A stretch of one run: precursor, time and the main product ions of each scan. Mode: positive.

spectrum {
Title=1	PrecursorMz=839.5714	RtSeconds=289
No.	mz	I
1	835.618	1.8
2	836.621	1.1
3	839.571	100.0
}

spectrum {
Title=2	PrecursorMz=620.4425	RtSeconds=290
No.	mz	I
1	619.440	100.0
2	620.443	32.8
}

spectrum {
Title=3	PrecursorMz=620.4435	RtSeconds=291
No.	mz	I
1	540.005	2.0
2	620.443	100.0
}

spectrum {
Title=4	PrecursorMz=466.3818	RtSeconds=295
No.	mz	I
1	85.095	25.2
2	89.054	66.4
3	99.111	13.3
4	113.127	13.8
5	127.144	13.1
6	133.081	100.0
7	134.084	8.3
8	177.109	51.9
9	178.112	6.3
10	183.207	4.8
11	195.120	8.1
12	221.137	9.4
13	239.146	8.9
14	271.261	10.3
15	283.173	74.9
16	284.176	11.1
17	315.292	8.3
18	466.382	35.2
}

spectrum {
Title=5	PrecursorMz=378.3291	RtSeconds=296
No.	mz	I
1	85.095	21.9
2	89.053	35.6
3	99.112	13.6
4	107.064	4.3
5	113.127	10.2
6	127.144	7.2
7	133.081	37.7
8	151.090	6.4
9	177.110	12.0
10	195.120	100.0
11	196.123	10.5
12	271.266	4.0
13	378.330	24.1
}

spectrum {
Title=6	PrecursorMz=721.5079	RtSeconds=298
No.	mz	I
1	180.985	0.6
2	423.254	0.7
3	718.549	0.8
4	719.475	0.9
5	721.508	100.0
}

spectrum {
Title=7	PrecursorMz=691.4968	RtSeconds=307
No.	mz	I
1	95.011	1.2
2	177.107	1.5
3	222.080	1.1
4	281.243	1.3
5	337.097	3.3
6	346.887	1.7
7	374.305	3.4
8	376.320	1.1
9	421.265	1.2
10	451.265	2.0
11	460.284	1.4
12	476.228	1.4
13	489.281	1.4
14	687.493	1.1
15	688.473	5.9
16	688.597	1.2
17	689.469	8.7
18	691.494	100.0
}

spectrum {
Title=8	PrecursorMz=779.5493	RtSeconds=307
No.	mz	I
1	337.105	1.9
2	338.111	0.9
3	355.287	1.2
4	369.300	1.9
5	398.445	0.9
6	437.321	1.3
7	440.702	0.9
8	451.260	2.2
9	463.320	1.2
10	467.809	1.5
11	775.524	4.5
12	775.592	2.7
13	775.737	1.1
14	776.531	3.2
15	777.483	3.5
16	777.515	4.0
17	777.994	1.1
18	779.549	100.0
}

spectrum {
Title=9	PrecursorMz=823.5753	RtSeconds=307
No.	mz	I
1	133.081	2.1
2	166.057	1.4
3	237.214	1.4
4	337.096	2.2
5	359.257	1.6
6	365.133	2.2
7	369.296	1.6
8	395.363	1.5
9	419.309	1.4
10	507.396	1.5
11	819.494	2.7
12	819.543	6.0
13	820.527	4.1
14	821.006	1.4
15	821.505	5.2
16	821.547	5.9
17	821.635	1.6
18	823.574	100.0
}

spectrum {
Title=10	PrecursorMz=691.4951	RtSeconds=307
No.	mz	I
1	166.094	1.1
2	261.105	1.2
3	307.160	1.3
4	329.215	0.9
5	335.255	0.7
6	337.100	2.3
7	355.285	0.8
8	357.174	0.7
9	399.252	0.9
10	443.315	1.0
11	451.269	2.4
12	602.344	0.8
13	604.313	0.8
14	687.460	1.5
15	688.465	3.8
16	689.425	2.9
17	689.473	4.8
18	691.496	100.0
}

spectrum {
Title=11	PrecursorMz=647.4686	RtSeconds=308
No.	mz	I
1	189.107	1.2
2	267.182	0.8
3	337.042	0.9
4	337.106	19.9
5	338.106	1.3
6	366.245	0.8
7	470.265	0.9
8	629.486	1.3
9	643.435	1.2
10	644.419	2.9
11	644.449	2.9
12	644.497	1.4
13	645.027	1.0
14	645.351	1.4
15	645.417	5.3
16	645.442	6.8
17	645.939	1.1
18	647.469	100.0
}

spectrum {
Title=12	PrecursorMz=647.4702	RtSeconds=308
No.	mz	I
1	179.175	0.7
2	184.071	0.7
3	186.065	0.7
4	337.103	16.1
5	338.098	1.0
6	365.139	0.8
7	453.338	1.0
8	644.378	1.1
9	644.444	5.5
10	645.023	0.7
11	645.337	0.8
12	645.398	3.2
13	645.452	4.3
14	647.471	100.0
}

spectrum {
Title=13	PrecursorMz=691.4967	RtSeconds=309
No.	mz	I
1	155.111	0.6
2	184.069	0.7
3	207.096	0.6
4	225.109	0.6
5	228.129	0.9
6	255.159	0.8
7	267.181	0.7
8	365.141	0.6
9	377.233	0.7
10	531.375	0.6
11	629.417	0.7
12	672.456	0.6
13	687.469	0.8
14	688.385	0.6
15	688.466	2.6
16	689.369	1.2
17	689.463	3.9
18	691.495	100.0
}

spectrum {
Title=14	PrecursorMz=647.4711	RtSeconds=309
No.	mz	I
1	133.084	0.6
2	147.085	0.5
3	155.098	0.6
4	227.131	0.6
5	337.104	12.5
6	338.106	1.7
7	365.151	0.5
8	439.361	1.4
9	644.440	2.6
10	644.518	0.7
11	645.454	4.3
12	647.470	100.0
}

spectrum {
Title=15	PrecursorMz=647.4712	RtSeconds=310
No.	mz	I
1	259.256	0.7
2	281.246	1.5
3	337.102	16.2
4	338.103	2.4
5	609.464	0.7
6	644.440	3.4
7	644.515	0.8
8	645.442	4.5
9	647.471	100.0
}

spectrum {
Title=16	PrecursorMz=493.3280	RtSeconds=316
No.	mz	I
1	277.212	4.3
2	283.173	4.6
3	413.323	69.2
4	414.325	20.8
5	415.328	2.9
6	449.307	5.2
7	491.341	9.4
8	493.327	100.0
}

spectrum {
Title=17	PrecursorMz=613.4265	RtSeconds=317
No.	mz	I
1	85.089	2.1
2	89.054	4.7
3	123.113	2.5
4	133.058	2.5
5	133.081	3.7
6	149.057	2.4
7	177.106	2.8
8	237.246	1.9
9	282.185	1.9
10	337.103	2.6
11	401.256	2.3
12	595.436	2.0
13	609.907	5.1
14	610.357	2.4
15	610.390	4.8
16	611.408	7.4
17	611.478	4.4
18	613.429	100.0
}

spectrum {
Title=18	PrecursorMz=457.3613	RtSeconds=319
No.	mz	I
1	161.129	5.3
2	177.163	5.5
3	187.143	5.3
4	189.157	6.0
5	199.023	20.8
6	217.030	7.3
7	273.098	15.8
8	329.160	7.1
9	385.223	6.0
10	403.333	6.3
11	421.346	98.9
12	422.350	27.8
13	423.339	7.2
14	439.358	100.0
15	440.359	17.2
16	441.366	5.5
17	443.360	5.9
18	455.348	58.3
}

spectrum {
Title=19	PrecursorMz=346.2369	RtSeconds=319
No.	mz	I
1	83.078	4.4
2	132.040	27.3
3	150.051	100.0
4	151.055	8.1
5	208.095	70.1
6	209.096	5.7
7	346.238	15.2
}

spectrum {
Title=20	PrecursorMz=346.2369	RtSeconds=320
No.	mz	I
1	105.028	4.1
2	132.040	28.4
3	150.051	100.0
4	151.050	9.2
5	190.082	5.1
6	208.094	94.4
7	209.096	4.5
8	346.237	20.0
}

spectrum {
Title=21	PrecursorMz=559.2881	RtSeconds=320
No.	mz	I
1	115.072	4.2
2	117.089	4.1
3	133.085	3.3
4	175.129	9.2
5	233.181	3.7
6	261.143	3.4
7	263.234	3.4
8	264.165	2.8
9	301.158	4.0
10	309.278	2.8
11	309.320	3.1
12	323.260	3.4
13	555.862	4.0
14	556.379	7.1
15	557.346	9.1
16	557.397	11.5
17	557.483	4.3
18	559.288	100.0
}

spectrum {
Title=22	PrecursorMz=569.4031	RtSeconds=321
No.	mz	I
1	81.026	3.2
2	111.066	2.2
3	115.062	2.5
4	177.107	2.4
5	186.123	3.3
6	231.169	2.7
7	290.180	2.1
8	304.218	2.5
9	447.300	2.5
10	491.287	4.0
11	553.395	2.7
12	566.347	4.1
13	566.388	2.5
14	566.419	2.0
15	567.312	5.7
16	567.384	12.8
17	567.459	2.1
18	569.403	100.0
}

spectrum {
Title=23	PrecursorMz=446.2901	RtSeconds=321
No.	mz	I
1	148.035	8.0
2	176.031	24.8
3	194.041	100.0
4	195.044	5.6
5	262.141	19.5
6	263.153	4.0
7	290.138	9.4
8	308.148	80.1
9	309.151	18.7
10	443.336	7.9
11	444.337	6.8
}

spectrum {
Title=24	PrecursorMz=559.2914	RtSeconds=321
No.	mz	I
1	115.068	10.8
2	117.086	11.9
3	133.081	7.2
4	151.148	6.2
5	157.098	6.2
6	175.128	10.1
7	261.151	9.5
8	265.140	9.8
9	400.388	8.2
10	479.391	16.8
11	480.396	6.5
12	481.411	6.5
13	513.356	6.0
14	556.404	9.8
15	556.431	10.6
16	557.338	20.4
17	557.383	23.2
18	559.288	100.0
}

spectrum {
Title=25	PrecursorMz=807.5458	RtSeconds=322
No.	mz	I
1	131.066	2.9
2	337.112	6.1
3	359.276	3.0
4	365.136	8.0
5	366.138	4.6
6	393.189	3.5
7	397.221	3.4
8	463.311	3.7
9	468.279	7.7
10	493.340	4.0
11	494.337	3.3
12	782.481	5.2
13	803.546	9.0
14	804.509	35.0
15	805.011	42.2
16	805.516	31.3
17	806.018	4.8
18	807.544	100.0
}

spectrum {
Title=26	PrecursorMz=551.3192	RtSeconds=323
No.	mz	I
1	125.131	1.9
2	133.083	1.4
3	173.128	1.8
4	178.987	1.4
5	188.993	1.5
6	251.134	1.6
7	323.762	1.8
8	449.249	2.6
9	450.285	1.7
10	477.241	2.9
11	547.861	1.4
12	548.322	1.5
13	548.365	3.4
14	548.496	1.5
15	549.298	6.8
16	549.371	8.4
17	549.435	1.7
18	551.319	100.0
}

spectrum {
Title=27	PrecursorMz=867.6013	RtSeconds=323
No.	mz	I
1	228.144	2.9
2	284.330	3.0
3	395.348	3.1
4	441.348	2.6
5	477.248	2.9
6	551.318	42.6
7	551.415	2.7
8	552.325	7.0
9	553.330	4.8
10	559.263	3.8
11	664.008	2.8
12	863.589	10.6
13	863.669	3.4
14	864.548	3.0
15	864.620	4.4
16	865.520	2.6
17	865.583	6.4
18	867.600	100.0
}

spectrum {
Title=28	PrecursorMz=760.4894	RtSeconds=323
No.	mz	I
1	117.088	5.8
2	133.077	7.6
3	157.118	7.2
4	163.071	6.0
5	233.174	8.7
6	283.263	22.8
7	317.179	7.1
8	337.104	19.7
9	338.104	6.0
10	365.138	8.0
11	398.282	6.0
12	445.222	5.6
13	445.275	5.9
14	551.317	7.6
15	757.522	12.6
16	758.008	8.6
17	758.517	14.7
18	760.486	100.0
}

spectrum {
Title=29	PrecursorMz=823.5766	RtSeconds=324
No.	mz	I
1	137.100	1.7
2	175.128	1.5
3	177.108	2.9
4	193.124	1.4
5	194.100	1.6
6	337.107	1.5
7	360.246	1.5
8	365.136	2.4
9	385.223	2.1
10	399.302	1.6
11	463.292	1.5
12	496.354	2.0
13	738.967	1.9
14	819.580	7.5
15	820.447	1.9
16	820.569	7.1
17	821.520	6.9
18	823.573	100.0
}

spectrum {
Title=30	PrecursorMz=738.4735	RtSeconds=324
No.	mz	I
1	133.083	7.5
2	233.174	8.3
3	247.818	4.1
4	337.113	7.2
5	735.396	18.6
6	735.517	100.0
7	735.987	7.1
8	736.393	12.6
9	736.525	54.2
10	736.903	5.6
11	738.470	69.2
}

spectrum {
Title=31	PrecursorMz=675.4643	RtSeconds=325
No.	mz	I
1	101.067	1.4
2	102.056	1.2
3	125.138	1.2
4	177.108	1.4
5	284.264	1.7
6	337.105	10.3
7	338.109	2.9
8	365.135	19.0
9	366.141	7.4
10	523.365	1.5
11	671.462	1.3
12	672.372	1.3
13	672.447	7.2
14	672.526	1.5
15	672.937	6.6
16	673.481	13.0
17	673.935	2.5
18	675.464	100.0
}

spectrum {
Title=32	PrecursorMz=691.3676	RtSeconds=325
No.	mz	I
1	89.053	2.3
2	166.083	1.8
3	193.117	1.9
4	293.207	2.0
5	326.209	1.7
6	337.108	1.9
7	365.134	2.9
8	377.219	1.8
9	410.803	2.5
10	571.416	2.8
11	571.440	3.3
12	572.421	2.4
13	687.491	3.7
14	688.441	3.3
15	688.476	5.3
16	688.524	3.8
17	689.454	11.4
18	691.366	100.0
}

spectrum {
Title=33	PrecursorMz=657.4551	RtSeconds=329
No.	mz	I
1	137.103	1.4
2	151.146	1.5
3	156.096	2.0
4	177.124	1.8
5	214.133	1.5
6	239.201	1.5
7	263.167	1.4
8	338.158	1.5
9	339.107	1.7
10	340.109	2.2
11	375.211	1.6
12	553.367	1.5
13	590.170	1.6
14	654.436	3.6
15	655.418	5.2
16	655.451	3.6
17	655.516	2.3
18	657.453	100.0
}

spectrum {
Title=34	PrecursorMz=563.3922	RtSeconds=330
No.	mz	I
1	165.085	18.2
2	207.098	17.4
3	207.135	100.0
4	208.136	9.9
5	249.141	13.8
6	251.123	21.8
7	265.249	22.9
8	266.148	21.9
9	267.151	28.0
10	283.263	12.1
11	298.136	44.2
12	309.278	23.3
13	409.256	15.3
14	560.419	51.0
15	561.338	11.3
16	561.380	21.9
17	561.424	18.0
18	563.390	80.9
}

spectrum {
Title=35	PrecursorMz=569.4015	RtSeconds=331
No.	mz	I
1	111.072	1.2
2	228.978	1.2
3	234.149	1.2
4	239.166	1.8
5	266.251	1.3
6	283.257	1.2
7	284.265	2.2
8	296.249	1.2
9	310.256	1.2
10	311.257	1.2
11	333.231	1.2
12	552.473	1.5
13	553.336	1.4
14	566.363	5.5
15	567.265	1.3
16	567.311	1.8
17	567.389	8.9
18	569.403	100.0
}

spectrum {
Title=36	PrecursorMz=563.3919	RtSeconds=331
No.	mz	I
1	165.083	7.2
2	207.098	18.7
3	207.134	100.0
4	208.136	10.6
5	235.126	5.9
6	245.135	5.7
7	249.143	7.8
8	251.120	16.3
9	265.250	7.7
10	267.157	36.3
11	283.264	12.7
12	298.137	19.9
13	299.138	6.4
14	309.274	11.8
15	483.369	9.9
16	560.414	5.6
17	561.411	28.4
18	563.393	53.7
}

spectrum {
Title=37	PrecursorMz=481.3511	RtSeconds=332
No.	mz	I
1	155.098	1.4
2	171.096	1.7
3	186.031	1.5
4	189.119	1.9
5	239.250	1.7
6	344.252	1.5
7	394.297	1.4
8	415.357	1.9
9	439.316	1.5
10	461.362	1.7
11	464.377	1.5
12	465.375	2.4
13	478.336	1.7
14	478.361	3.1
15	478.389	2.9
16	479.324	7.2
17	479.348	6.1
18	481.349	100.0
}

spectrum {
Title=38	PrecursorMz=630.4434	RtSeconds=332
No.	mz	I
1	81.025	28.9
2	115.071	20.9
3	117.087	28.9
4	157.099	36.0
5	175.128	52.5
6	186.119	78.9
7	203.179	22.5
8	215.142	34.4
9	233.172	24.2
10	244.164	56.9
11	389.246	16.8
12	425.381	35.4
13	439.361	23.4
14	447.283	15.7
15	448.296	17.0
16	627.449	100.0
17	628.403	35.7
18	628.452	30.5
}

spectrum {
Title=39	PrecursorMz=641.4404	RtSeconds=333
No.	mz	I
1	99.075	10.6
2	117.085	5.7
3	137.102	6.4
4	233.175	5.3
5	239.140	4.1
6	277.102	9.0
7	305.152	6.5
8	325.198	4.4
9	351.212	3.4
10	467.378	4.3
11	505.340	3.6
12	623.445	4.2
13	638.392	4.1
14	638.432	3.6
15	638.509	4.4
16	639.446	11.8
17	639.896	4.0
18	641.439	100.0
}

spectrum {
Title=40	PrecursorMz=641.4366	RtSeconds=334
No.	mz	I
1	89.053	3.2
2	133.082	6.5
3	149.055	4.4
4	157.100	6.8
5	175.133	5.2
6	293.174	3.9
7	294.175	3.3
8	309.250	3.2
9	325.193	5.1
10	327.209	3.7
11	337.104	12.1
12	453.320	3.6
13	638.390	4.6
14	638.435	9.1
15	638.533	5.8
16	638.918	3.6
17	639.449	13.1
18	641.445	100.0
}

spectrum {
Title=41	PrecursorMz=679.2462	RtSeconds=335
No.	mz	I
1	199.132	5.0
2	337.104	47.0
3	338.107	10.4
4	365.135	100.0
5	366.139	29.2
6	675.498	5.0
7	677.459	8.1
}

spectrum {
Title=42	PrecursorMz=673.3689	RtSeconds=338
No.	mz	I
1	131.083	6.3
2	215.139	10.6
3	284.707	7.0
4	337.101	17.9
5	365.142	14.8
6	401.240	6.8
7	407.202	11.1
8	423.355	9.4
9	487.158	8.9
10	543.245	7.8
11	670.455	100.0
12	670.529	6.3
13	670.757	13.8
14	670.956	62.8
15	671.083	8.7
16	671.460	81.2
17	671.529	9.0
18	673.367	78.5
}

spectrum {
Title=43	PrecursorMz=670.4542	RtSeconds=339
No.	mz	I
1	131.090	5.5
2	365.143	12.9
3	400.137	5.5
4	429.279	7.2
5	543.245	5.5
6	666.594	6.6
7	667.395	11.1
8	667.452	20.4
9	667.509	21.9
10	667.663	5.6
11	667.786	18.5
12	667.916	9.1
13	668.007	5.8
14	668.129	18.0
15	668.401	5.5
16	668.472	17.6
17	668.539	8.8
18	670.451	100.0
}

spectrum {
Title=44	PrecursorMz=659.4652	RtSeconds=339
No.	mz	I
1	81.025	26.5
2	117.086	76.8
3	157.100	25.3
4	175.132	23.5
5	186.122	87.8
6	215.141	48.2
7	233.172	26.8
8	244.164	24.1
9	273.186	27.7
10	302.205	37.5
11	389.247	34.2
12	447.289	24.7
13	505.333	33.9
14	563.373	30.7
15	656.405	34.8
16	657.444	31.2
17	657.493	100.0
18	659.461	25.0
}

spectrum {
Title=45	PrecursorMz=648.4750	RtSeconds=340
No.	mz	I
1	87.036	4.7
2	108.082	5.9
3	115.070	5.6
4	117.086	14.0
5	137.102	6.5
6	175.129	22.2
7	204.151	7.4
8	233.174	10.9
9	262.191	4.7
10	337.104	100.0
11	338.108	11.1
12	645.438	5.4
13	645.470	4.4
}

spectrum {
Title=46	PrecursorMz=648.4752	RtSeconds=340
No.	mz	I
1	99.074	4.7
2	108.080	9.9
3	115.070	6.8
4	117.085	18.5
5	137.103	10.2
6	166.127	4.5
7	175.132	20.7
8	224.168	4.1
9	233.173	17.6
10	262.194	4.0
11	337.103	100.0
12	338.106	13.6
13	646.441	4.3
}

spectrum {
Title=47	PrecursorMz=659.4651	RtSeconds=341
No.	mz	I
1	81.024	19.6
2	99.075	18.4
3	117.087	72.1
4	175.131	29.2
5	185.113	17.2
6	186.120	47.1
7	215.142	33.8
8	233.169	25.0
9	244.167	43.9
10	273.181	48.3
11	313.194	18.4
12	331.206	22.8
13	389.254	24.5
14	447.290	34.8
15	505.331	20.8
16	563.381	22.3
17	657.489	100.0
18	659.467	22.8
}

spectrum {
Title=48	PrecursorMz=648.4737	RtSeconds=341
No.	mz	I
1	87.038	4.7
2	99.075	4.8
3	108.079	16.5
4	115.071	5.3
5	117.085	13.3
6	137.100	6.4
7	145.119	7.8
8	157.120	4.8
9	166.124	8.3
10	175.129	13.3
11	233.175	11.1
12	291.194	4.2
13	337.104	100.0
14	338.105	7.1
15	645.449	5.2
}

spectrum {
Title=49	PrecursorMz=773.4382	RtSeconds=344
No.	mz	I
1	117.083	7.5
2	215.141	4.5
3	233.173	5.7
4	337.103	20.4
5	338.105	6.2
6	380.244	4.3
7	459.323	100.0
8	460.326	25.3
9	496.335	4.4
10	769.583	4.3
11	770.552	4.3
12	771.542	7.2
}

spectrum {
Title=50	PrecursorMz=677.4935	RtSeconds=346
No.	mz	I
1	117.085	7.0
2	175.129	16.3
3	204.152	6.3
4	233.170	10.0
5	337.104	33.8
6	338.112	6.2
7	365.136	100.0
8	366.139	12.7
9	675.454	5.9
}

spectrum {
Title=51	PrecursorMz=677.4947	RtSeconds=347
No.	mz	I
1	99.076	6.0
2	108.080	13.0
3	117.085	17.5
4	137.102	10.9
5	157.121	4.9
6	166.124	17.5
7	175.132	15.5
8	204.151	12.7
9	233.175	12.3
10	291.218	5.2
11	337.104	50.9
12	338.105	11.0
13	365.135	100.0
14	366.140	15.7
15	674.452	4.0
16	675.458	14.0
}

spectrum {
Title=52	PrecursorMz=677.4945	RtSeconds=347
No.	mz	I
1	99.074	7.9
2	108.081	27.3
3	115.070	11.1
4	117.086	13.7
5	137.102	13.2
6	157.118	7.1
7	166.125	12.2
8	175.130	26.1
9	176.135	5.7
10	204.155	7.6
11	233.171	26.0
12	262.195	7.6
13	337.105	46.9
14	338.108	10.8
15	365.135	100.0
16	366.141	17.9
17	675.439	5.9
18	675.482	6.0
}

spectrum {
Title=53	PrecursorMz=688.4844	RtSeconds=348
No.	mz	I
1	115.071	17.2
2	117.086	40.6
3	157.099	24.2
4	175.128	31.7
5	186.121	51.8
6	215.143	56.9
7	233.174	20.4
8	244.163	20.7
9	273.190	14.7
10	302.210	14.7
11	389.250	15.7
12	447.298	16.5
13	505.337	23.9
14	621.421	22.2
15	679.460	14.7
16	685.452	20.7
17	686.449	100.0
18	686.951	73.6
}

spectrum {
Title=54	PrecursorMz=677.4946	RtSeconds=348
No.	mz	I
1	87.037	7.0
2	108.080	16.7
3	115.071	6.1
4	117.086	19.8
5	137.102	22.7
6	166.125	21.6
7	175.129	22.4
8	195.145	7.8
9	204.151	9.0
10	233.174	16.9
11	262.193	8.6
12	291.216	10.8
13	291.717	4.7
14	337.106	52.8
15	338.111	5.6
16	365.135	100.0
17	366.137	20.6
18	675.440	4.6
}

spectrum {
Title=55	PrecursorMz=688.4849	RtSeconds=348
No.	mz	I
1	81.026	10.8
2	99.075	17.3
3	115.071	15.2
4	117.086	16.4
5	157.105	11.0
6	175.128	19.6
7	185.113	17.0
8	186.121	47.4
9	215.144	23.2
10	233.168	14.4
11	273.185	14.5
12	302.209	12.3
13	389.254	16.9
14	447.293	18.0
15	505.331	15.2
16	685.485	12.7
17	686.449	100.0
18	686.955	91.5
}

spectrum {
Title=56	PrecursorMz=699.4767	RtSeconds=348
No.	mz	I
1	187.776	1.9
2	215.135	2.9
3	226.119	2.0
4	233.173	2.3
5	337.095	2.1
6	345.138	1.8
7	389.251	2.0
8	390.252	1.9
9	426.286	2.2
10	451.372	2.7
11	570.350	1.8
12	665.588	2.0
13	679.478	2.4
14	682.504	1.9
15	696.410	1.8
16	696.501	2.7
17	697.518	6.8
18	699.477	100.0
}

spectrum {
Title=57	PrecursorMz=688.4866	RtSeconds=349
No.	mz	I
1	81.023	12.0
2	99.074	16.9
3	117.086	19.4
4	157.101	19.7
5	175.130	18.2
6	186.122	19.4
7	214.135	19.8
8	215.143	28.9
9	244.165	19.8
10	273.186	20.9
11	302.207	22.7
12	389.253	12.2
13	447.296	16.9
14	563.376	21.6
15	621.409	16.5
16	685.495	12.0
17	686.452	100.0
18	686.952	61.0
}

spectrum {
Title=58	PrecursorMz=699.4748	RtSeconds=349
No.	mz	I
1	99.074	3.1
2	117.087	2.8
3	186.117	5.5
4	190.118	3.0
5	244.174	6.0
6	247.828	3.4
7	354.088	2.6
8	447.277	2.9
9	450.271	2.9
10	474.390	2.9
11	542.330	2.5
12	543.377	2.9
13	628.472	2.6
14	696.516	2.9
15	696.991	4.7
16	697.389	5.7
17	697.495	6.3
18	699.474	100.0
}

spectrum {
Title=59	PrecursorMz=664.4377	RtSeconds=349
No.	mz	I
1	99.074	6.8
2	117.083	7.5
3	133.081	7.1
4	157.120	4.8
5	175.131	5.4
6	233.172	7.3
7	272.183	5.3
8	325.912	4.4
9	380.733	5.0
10	383.260	4.5
11	390.262	4.3
12	438.782	4.2
13	467.811	5.0
14	562.455	5.1
15	661.463	4.9
16	661.943	4.3
17	662.446	15.4
18	664.440	100.0
}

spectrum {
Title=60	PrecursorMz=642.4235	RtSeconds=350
No.	mz	I
1	81.027	7.0
2	108.082	15.6
3	117.086	24.1
4	133.077	9.2
5	137.105	12.0
6	157.118	9.9
7	166.123	7.4
8	175.133	11.0
9	325.202	9.8
10	335.180	6.4
11	337.107	19.4
12	338.106	6.3
13	639.438	11.9
14	639.552	6.7
15	639.943	11.9
16	640.387	7.2
17	640.446	17.7
18	642.426	100.0
}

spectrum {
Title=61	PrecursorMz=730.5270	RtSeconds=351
No.	mz	I
1	99.075	36.7
2	108.079	84.0
3	117.086	100.0
4	137.104	74.0
5	157.118	38.8
6	166.126	47.1
7	175.129	94.5
8	186.120	70.9
9	206.135	25.0
10	215.148	53.1
11	233.173	48.8
12	244.158	27.9
13	273.185	28.1
14	291.220	27.4
15	447.293	36.2
16	727.410	27.6
17	727.509	35.2
18	728.521	25.0
}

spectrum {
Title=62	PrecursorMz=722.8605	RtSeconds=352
No.	mz	I
1	87.038	14.3
2	99.073	18.3
3	101.090	16.4
4	108.082	50.5
5	115.071	35.9
6	117.086	89.8
7	133.088	11.6
8	137.104	36.2
9	157.116	13.1
10	166.123	25.6
11	175.129	100.0
12	176.135	9.3
13	233.174	31.2
14	234.178	12.2
15	262.198	9.9
16	291.215	14.8
17	423.365	10.5
18	719.512	19.5
}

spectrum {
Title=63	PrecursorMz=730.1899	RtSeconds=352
No.	mz	I
1	99.075	51.5
2	108.081	54.8
3	115.069	31.9
4	117.086	76.9
5	137.104	40.8
6	157.117	40.6
7	166.123	44.5
8	175.131	100.0
9	195.146	54.5
10	195.802	61.1
11	215.147	39.6
12	233.174	73.9
13	244.166	26.6
14	273.192	49.2
15	447.290	27.3
16	727.420	50.3
17	727.518	36.6
18	728.506	51.5
}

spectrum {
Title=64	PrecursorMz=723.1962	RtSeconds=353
No.	mz	I
1	87.037	14.6
2	99.075	13.2
3	108.081	51.7
4	115.071	15.9
5	117.085	91.2
6	118.088	13.6
7	137.103	37.2
8	157.120	25.8
9	166.125	52.1
10	175.129	100.0
11	224.169	12.0
12	233.173	66.1
13	291.217	19.4
14	337.111	41.1
15	349.263	20.3
16	720.522	15.7
17	721.438	15.9
18	721.513	24.2
}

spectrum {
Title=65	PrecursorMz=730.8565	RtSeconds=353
No.	mz	I
1	101.091	21.4
2	108.079	50.9
3	117.087	59.0
4	137.102	31.1
5	157.120	23.0
6	166.127	40.8
7	175.130	72.8
8	196.136	19.4
9	215.147	29.5
10	233.175	42.2
11	273.182	21.2
12	337.106	92.8
13	447.299	20.7
14	563.381	28.1
15	621.421	19.1
16	727.498	32.5
17	728.500	85.4
18	728.998	100.0
}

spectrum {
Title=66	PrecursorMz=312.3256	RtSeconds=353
No.	mz	I
1	105.028	1.2
2	111.112	1.4
3	114.085	1.2
4	125.052	1.3
5	149.056	16.5
6	156.984	1.2
7	167.099	1.8
8	195.170	1.6
9	203.113	1.5
10	212.014	1.5
11	228.085	1.4
12	239.095	1.4
13	256.083	1.5
14	275.161	1.2
15	293.215	1.3
16	294.288	1.4
17	302.698	1.7
18	312.325	100.0
}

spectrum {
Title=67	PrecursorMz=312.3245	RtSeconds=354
No.	mz	I
1	105.022	2.0
2	123.034	1.4
3	143.129	1.3
4	149.056	15.4
5	151.113	1.5
6	154.082	2.2
7	185.966	1.3
8	199.189	1.4
9	211.078	2.0
10	215.175	1.2
11	221.174	1.2
12	228.231	2.3
13	255.118	1.6
14	256.264	2.1
15	269.151	1.8
16	273.041	1.6
17	312.325	100.0
}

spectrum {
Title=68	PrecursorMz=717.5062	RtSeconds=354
No.	mz	I
1	81.026	30.0
2	99.074	68.2
3	117.086	71.9
4	157.098	32.4
5	175.130	85.0
6	186.120	100.0
7	215.141	75.2
8	233.175	40.7
9	244.163	62.1
10	273.186	56.0
11	291.217	31.8
12	302.202	38.8
13	389.257	28.1
14	447.292	58.4
15	505.336	73.7
16	563.391	36.4
17	621.415	36.4
18	715.525	82.6
}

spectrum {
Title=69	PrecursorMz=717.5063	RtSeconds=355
No.	mz	I
1	99.075	32.9
2	115.069	35.8
3	117.086	53.2
4	157.098	38.2
5	157.119	31.2
6	175.127	32.7
7	186.120	100.0
8	215.142	55.8
9	233.174	35.4
10	244.164	54.5
11	273.188	68.1
12	302.208	41.5
13	331.215	34.4
14	389.246	35.0
15	447.292	47.4
16	679.453	30.4
17	715.486	32.1
18	715.539	42.5
}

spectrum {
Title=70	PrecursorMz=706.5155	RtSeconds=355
No.	mz	I
1	99.075	14.6
2	101.092	18.6
3	108.080	45.7
4	115.069	27.6
5	117.086	60.8
6	137.104	46.1
7	157.118	20.2
8	166.124	26.4
9	175.131	61.5
10	204.150	27.3
11	233.173	63.9
12	262.192	31.8
13	291.213	15.9
14	337.106	15.6
15	365.138	100.0
16	702.950	18.8
17	703.453	18.5
18	703.513	20.7
}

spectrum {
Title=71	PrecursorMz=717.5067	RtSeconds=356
No.	mz	I
1	108.079	29.3
2	115.069	23.9
3	117.086	87.2
4	157.100	50.7
5	175.130	54.3
6	186.120	100.0
7	215.142	63.1
8	233.172	42.5
9	244.164	85.2
10	273.186	62.8
11	291.212	23.0
12	302.204	28.9
13	302.707	21.2
14	447.296	37.4
15	505.334	21.5
16	563.377	37.5
17	621.421	21.0
18	715.522	28.7
}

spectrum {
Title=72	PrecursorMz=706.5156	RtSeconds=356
No.	mz	I
1	87.039	26.1
2	99.075	27.6
3	108.079	61.8
4	115.070	68.1
5	117.086	79.8
6	137.102	66.3
7	166.125	45.3
8	175.130	88.1
9	195.138	22.1
10	204.151	39.4
11	233.173	86.9
12	262.193	37.6
13	291.215	39.4
14	365.137	100.0
15	425.311	22.9
16	702.952	46.8
17	703.455	29.8
18	703.538	23.9
}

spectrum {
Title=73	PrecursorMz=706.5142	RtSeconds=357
No.	mz	I
1	87.039	20.3
2	99.074	28.3
3	108.079	54.5
4	115.072	28.3
5	117.086	59.8
6	137.102	53.5
7	157.118	22.3
8	166.122	21.5
9	175.130	85.3
10	204.153	28.0
11	233.172	63.6
12	234.174	24.9
13	262.193	22.9
14	320.233	19.4
15	365.137	100.0
16	366.136	20.0
17	703.446	24.0
18	703.538	22.4
}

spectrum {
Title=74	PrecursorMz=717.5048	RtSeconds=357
No.	mz	I
1	115.070	52.9
2	117.085	100.0
3	157.099	74.1
4	175.133	70.8
5	185.111	40.9
6	186.124	65.8
7	214.139	37.7
8	215.145	57.8
9	233.172	52.7
10	244.161	53.8
11	273.189	51.6
12	302.206	43.8
13	331.212	34.8
14	389.253	74.6
15	447.293	47.6
16	505.338	77.8
17	563.378	43.0
18	715.520	38.0
}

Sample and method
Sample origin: Homo sapiens
MS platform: maXis
Study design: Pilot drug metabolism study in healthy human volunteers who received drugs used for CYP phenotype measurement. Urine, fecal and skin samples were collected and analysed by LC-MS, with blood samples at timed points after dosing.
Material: skin
Clinical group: healthy
Dataset: DrugMetabolism
